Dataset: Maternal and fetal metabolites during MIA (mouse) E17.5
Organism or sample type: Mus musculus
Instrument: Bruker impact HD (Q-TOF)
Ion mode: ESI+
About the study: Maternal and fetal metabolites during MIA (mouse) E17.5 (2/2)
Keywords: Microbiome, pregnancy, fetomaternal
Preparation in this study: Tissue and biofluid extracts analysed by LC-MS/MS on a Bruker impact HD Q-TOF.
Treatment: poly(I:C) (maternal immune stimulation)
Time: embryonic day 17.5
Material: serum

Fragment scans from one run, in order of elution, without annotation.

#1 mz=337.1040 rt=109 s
149.0140  12, 156.9944  16, 183.0850  14, 190.0464  9, 199.0169  16, 203.0332  10, 209.0316  11, 222.0246  13, 223.0196  12, 229.0230  15, 230.9600  9, 232.9973  9, 247.1892  11, 254.9864  15, 261.0652  9, 266.0100  9, 271.0023  15, 278.0030  23, 293.9993  33, 296.8058  9, 306.9886  5, 335.0406  12, 337.1088  100

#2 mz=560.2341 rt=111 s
126.0984  3, 129.0662  5, 145.0970  2, 171.0788  5, 175.1033  3, 188.9662  2, 189.0892  3, 203.0917  3, 217.0848  8, 256.0425  3, 287.0674  2, 289.1579  2, 291.0783  3, 291.1025  2, 293.1076  3, 395.0822  2, 424.1565  2, 431.0744  2, 437.6948  3, 438.1253  3, 442.8428  2, 448.6839  3, 450.8995  2, 465.3762  2, 486.7017  3, 507.0328  4, 510.8444  3, 513.1506  3, 541.2224  2, 544.9784  3, 554.5765  4, 555.9202  3, 560.2330  100

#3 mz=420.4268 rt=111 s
84.0435  18, 84.0854  10, 86.0956  14, 104.9637  12, 118.0851  9, 129.1029  25, 144.0646  11, 145.0816  11, 171.0728  15, 215.1250  9, 226.0901  9, 241.0198  9, 295.0853  11, 296.1419  10, 297.1620  10, 312.0577  14, 338.0697  9, 354.0009  11, 357.0920  11, 364.1942  11, 373.1662  9, 384.1607  11, 396.1527  11, 400.1678  11, 402.7411  10, 404.6693  26, 411.8499  14, 415.9016  10, 415.9242  12, 416.1694  27, 416.4317  14, 420.4274  100

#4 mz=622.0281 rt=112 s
120.0847  5, 124.0409  3, 125.9922  6, 158.0298  3, 168.1330  3, 241.0695  4, 245.9380  5, 245.9844  4, 250.0639  3, 254.7967  3, 267.9424  9, 268.9130  3, 288.9322  3, 290.9292  3, 291.9382  4, 292.0867  4, 306.0232  3, 328.2025  4, 362.4044  4, 391.9869  5, 393.9747  10, 441.1300  3, 465.1493  4, 480.9953  5, 497.8392  6, 537.7183  5, 558.0310  4, 560.2017  5, 560.2593  7, 560.5707  11, 563.6651  3, 565.5679  5, 594.5054  5, 620.0234  6, 620.2841  3, 622.0293  100

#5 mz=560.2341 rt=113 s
85.0482  10, 88.0458  15, 127.0609  11, 129.1043  24, 136.0812  12, 144.0249  10, 185.0815  11, 189.0948  13, 221.0310  11, 261.1273  11, 280.0746  10, 310.1928  10, 324.1342  11, 336.7106  11, 344.0099  10, 347.9718  10, 350.1394  11, 365.0204  10, 369.1878  11, 402.1323  12, 402.6621  10, 415.1559  12, 426.1631  10, 445.9241  10, 455.9677  10, 467.1266  10, 471.9715  11, 514.5697  10, 526.5521  14, 536.4949  11, 540.5308  12, 545.2626  18, 546.2352  10, 556.0257  13, 558.2029  14, 560.2365  100

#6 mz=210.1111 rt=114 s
105.0753  15, 117.0168  9, 135.0442  15, 151.0404  11, 151.0920  16, 155.0708  9, 168.9456  18, 169.9166  15, 176.0694  7, 187.0293  11, 191.0705  5, 191.1479  10, 193.1516  9, 204.9388  10, 210.1102  100

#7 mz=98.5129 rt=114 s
87.0054  100, 95.9079  23, 95.9611  23, 96.0079  62

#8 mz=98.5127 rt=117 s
87.0054  100, 88.0228  31, 88.9510  33, 96.0098  46

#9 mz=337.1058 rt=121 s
89.0636  17, 130.0624  25, 144.0770  15, 163.0934  14, 179.0770  11, 182.9988  9, 188.0753  4, 193.0047  10, 195.9226  6, 196.0372  13, 198.0203  5, 202.8421  7, 204.1345  13, 216.0145  11, 216.9691  8, 232.0172  13, 234.0479  17, 235.0989  13, 239.0497  10, 270.0616  9, 276.9993  8, 277.2215  8, 278.0100  6, 289.0133  15, 295.9422  10, 295.9843  8, 296.9863  5, 297.2355  11, 307.0751  15, 308.0409  9, 310.9419  11, 313.8420  10, 329.1937  11, 337.1055  100

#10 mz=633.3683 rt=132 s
87.0423  12, 89.0597  62, 111.0413  9, 113.0618  9, 133.0866  100, 137.0571  18, 155.0719  18, 177.1163  10, 223.1685  14, 239.1502  12, 277.1046  10, 283.1705  10, 294.6781  11, 305.1639  12, 310.2182  13, 371.2247  10, 373.1801  9, 375.2047  10, 382.2162  13, 448.2635  21, 456.9271  9, 460.2349  10, 470.2729  10, 482.2230  9, 514.2593  13, 514.2931  12, 525.2889  10, 569.3077  10, 622.3524  58, 622.8404  27, 623.3448  17, 630.3305  82, 630.8318  47, 630.8630  42, 631.3561  36, 631.5156  9

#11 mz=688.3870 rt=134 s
89.0596  77, 120.0863  18, 133.0866  95, 140.0807  16, 177.1138  27, 217.9658  21, 243.1186  22, 265.1671  28, 283.1781  29, 305.1540  25, 327.2104  16, 342.1984  15, 349.1991  24, 393.2138  19, 415.2503  20, 437.2422  17, 447.2692  17, 481.2199  16, 481.2649  38, 500.8801  18, 520.2466  14, 525.2939  24, 529.9518  14, 545.7983  15, 628.9633  15, 632.9670  16, 633.8813  21, 639.3296  21, 666.3505  16, 677.3990  31, 677.8918  41, 678.3965  29, 684.3655  19, 685.9113  66, 686.3892  33, 688.3889  100

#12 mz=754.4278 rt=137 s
89.0612  48, 125.0658  10, 131.0726  16, 133.0871  100, 137.0605  18, 171.0621  9, 177.1114  37, 204.0983  14, 221.1419  9, 261.1374  10, 263.1497  13, 287.1523  10, 292.1098  9, 305.1587  23, 326.1978  9, 375.1945  15, 437.2449  15, 460.2919  11, 463.2473  18, 569.3173  13, 569.8291  10, 589.3652  9, 595.8664  13, 607.2982  11, 613.3378  12, 695.2838  10, 710.9199  13, 728.4584  14, 729.3724  11, 743.4305  17, 743.9426  21, 744.4571  14, 750.4865  10, 751.9444  53, 752.4544  69, 754.4275  73

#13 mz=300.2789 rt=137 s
97.1053  5, 124.9934  4, 140.1460  19, 141.1423  4, 152.9845  2, 164.0400  2, 165.0892  3, 170.9975  3, 176.9509  3, 203.0265  3, 203.0671  3, 207.0127  4, 209.1519  3, 212.9511  3, 226.9874  3, 235.1670  4, 236.1388  4, 236.8452  3, 240.2367  2, 241.0277  2, 255.1087  4, 262.1855  2, 263.7307  5, 264.9198  3, 266.9963  6, 270.8931  2, 279.0238  3, 280.0403  4, 281.1670  3, 298.1853  3, 300.2774  100

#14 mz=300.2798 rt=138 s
99.0802  12, 119.0891  10, 146.0316  10, 154.9766  11, 163.0368  11, 172.9889  4, 173.1315  9, 177.0374  10, 192.9749  9, 195.1393  8, 196.9545  7, 208.1838  7, 209.1500  7, 211.0613  10, 212.9495  7, 215.0931  4, 223.1172  11, 239.1785  12, 248.9319  7, 256.1675  8, 263.7348  18, 265.0893  6, 273.7752  22, 275.2002  20, 277.0414  9, 291.0810  7, 300.2803  100

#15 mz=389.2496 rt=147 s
113.1379  10, 143.0022  10, 193.0220  3, 194.0469  9, 249.0540  6, 258.9403  5, 275.0291  5, 280.9503  6, 312.9635  9, 315.1248  8, 342.9420  6, 387.2141  5, 389.2494  100

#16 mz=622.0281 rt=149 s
110.0704  10, 115.0455  7, 191.9573  8, 212.9191  13, 243.9510  7, 245.9134  8, 245.9399  12, 270.9253  12, 271.9435  6, 282.1167  8, 288.9521  7, 290.1605  6, 293.0289  10, 302.1599  7, 320.1843  10, 323.1750  8, 332.9471  8, 333.9510  10, 345.9733  7, 348.9795  7, 351.9648  11, 372.1824  7, 375.9539  7, 398.9471  8, 420.9620  7, 438.4328  8, 455.9839  8, 467.9003  7, 475.3965  8, 476.9847  7, 487.8987  10, 540.0003  9, 541.2134  7, 590.8337  9, 603.4771  8, 622.0362  100

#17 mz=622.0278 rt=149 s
107.0529  4, 110.0702  3, 183.1371  5, 187.9618  4, 230.1084  3, 232.9257  4, 245.9342  5, 252.9299  3, 253.0978  3, 267.1047  3, 274.9316  3, 283.1110  4, 287.9528  11, 289.9513  6, 292.0229  3, 296.1111  5, 308.0916  4, 313.1596  5, 317.1231  3, 323.2060  5, 331.9516  3, 351.9607  3, 370.9558  3, 373.2617  3, 378.1346  3, 393.9709  5, 413.9423  3, 416.9795  3, 417.3073  3, 436.5116  3, 455.9850  7, 475.9921  3, 481.5550  3, 494.0080  3, 540.0045  8, 622.0306  100

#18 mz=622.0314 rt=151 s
84.0846  8, 86.0970  7, 147.1133  4, 167.9998  5, 182.9518  4, 233.8889  5, 245.9298  4, 247.9405  6, 266.9274  5, 269.9402  4, 274.9367  7, 277.1824  3, 286.9339  3, 291.9424  5, 298.9029  5, 311.9523  3, 315.9843  4, 316.1510  3, 316.9401  4, 326.1384  4, 329.9557  4, 332.9643  5, 333.9547  4, 343.3573  3, 393.9757  6, 402.9224  5, 407.2055  5, 411.9806  6, 439.5045  4, 455.9829  4, 531.5358  6, 532.8585  4, 540.0159  10, 555.6014  8, 558.0193  8, 622.0262  100

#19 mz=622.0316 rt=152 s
129.1022  4, 149.9485  5, 150.9681  6, 152.9289  6, 167.0925  7, 183.9671  7, 186.9593  8, 188.0079  5, 195.0050  5, 245.9141  7, 246.9180  10, 267.9508  5, 271.9358  5, 278.1658  5, 288.0103  6, 289.9453  7, 290.0141  4, 310.1760  6, 330.9395  4, 332.1599  4, 351.9577  6, 355.9507  11, 385.2165  5, 393.9619  7, 415.9773  5, 416.9597  5, 478.0036  5, 539.9681  6, 540.0186  7, 580.9702  4, 582.2653  6, 585.0580  5, 599.0435  4, 613.0543  5, 620.3148  5, 622.0286  100

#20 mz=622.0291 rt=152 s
125.9908  5, 138.0574  4, 188.0113  3, 189.0364  7, 204.9706  4, 210.1132  6, 212.9126  6, 227.9245  5, 250.9227  10, 267.9184  4, 268.9913  3, 285.1294  4, 287.0962  5, 289.9399  3, 292.9489  3, 309.9536  3, 310.0833  6, 330.9574  6, 333.9454  6, 393.9712  4, 394.0059  5, 398.9650  5, 414.8733  3, 416.5031  5, 428.2785  5, 435.9832  4, 461.0103  4, 489.4479  10, 536.8464  3, 540.0096  4, 553.2673  4, 558.0223  3, 559.0378  5, 580.2666  8, 608.3300  4, 622.0299  100

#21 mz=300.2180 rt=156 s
93.0730  9, 128.0705  57, 142.0861  9, 148.8991  9, 167.9883  10, 188.0697  9, 188.0950  27, 202.9591  7, 212.9566  9, 245.1322  5, 254.2216  14, 276.0164  8, 297.9755  9, 300.2215  100

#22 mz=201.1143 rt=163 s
99.0438  27, 127.0181  6, 127.0393  100, 132.9606  4, 149.1008  4, 176.9768  4, 177.9487  5, 183.1029  18, 195.9884  5, 201.1158  6

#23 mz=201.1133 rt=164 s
81.0319  4, 99.0449  30, 126.9917  5, 127.0388  100, 128.0408  10, 145.0496  6, 158.9621  6, 183.1030  42

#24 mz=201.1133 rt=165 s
81.0335  8, 85.0676  8, 99.0464  14, 126.9751  7, 127.0391  100, 128.0432  14, 135.9399  7, 137.0675  8, 145.0540  8, 158.9659  6, 159.9690  7, 160.1393  13, 167.0221  5, 168.9780  14, 169.9750  12, 176.9455  9, 176.9791  17, 178.1101  7, 182.1602  7, 182.9565  12, 183.1026  20, 183.1358  10, 184.1024  6, 201.1135  24

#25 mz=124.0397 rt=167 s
115.0331  7, 124.0395  100

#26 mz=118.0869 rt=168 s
117.9599  15, 117.9825  6, 118.0546  13, 118.0868  100, 118.1219  25

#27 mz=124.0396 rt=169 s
113.9617  6, 124.0368  100

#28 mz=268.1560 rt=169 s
151.0874  6, 151.1139  100, 152.1156  12, 165.1287  11, 166.0070  7, 168.9096  8, 197.0280  6, 221.0094  7, 231.0349  9, 250.1490  6, 251.0570  7, 262.8983  5, 263.9965  6, 265.1001  6, 268.1539  35

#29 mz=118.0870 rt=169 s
118.0627  5, 118.0868  100, 118.1225  12, 118.3062  4

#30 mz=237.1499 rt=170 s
83.0489  7, 111.0433  10, 128.9853  4, 132.9544  7, 135.0805  58, 139.0733  6, 161.0544  9, 163.0761  9, 178.1257  9, 181.0886  100, 181.8759  6, 182.0585  6, 182.0768  10, 182.0915  9, 211.0932  12, 214.9920  12, 237.1527  37
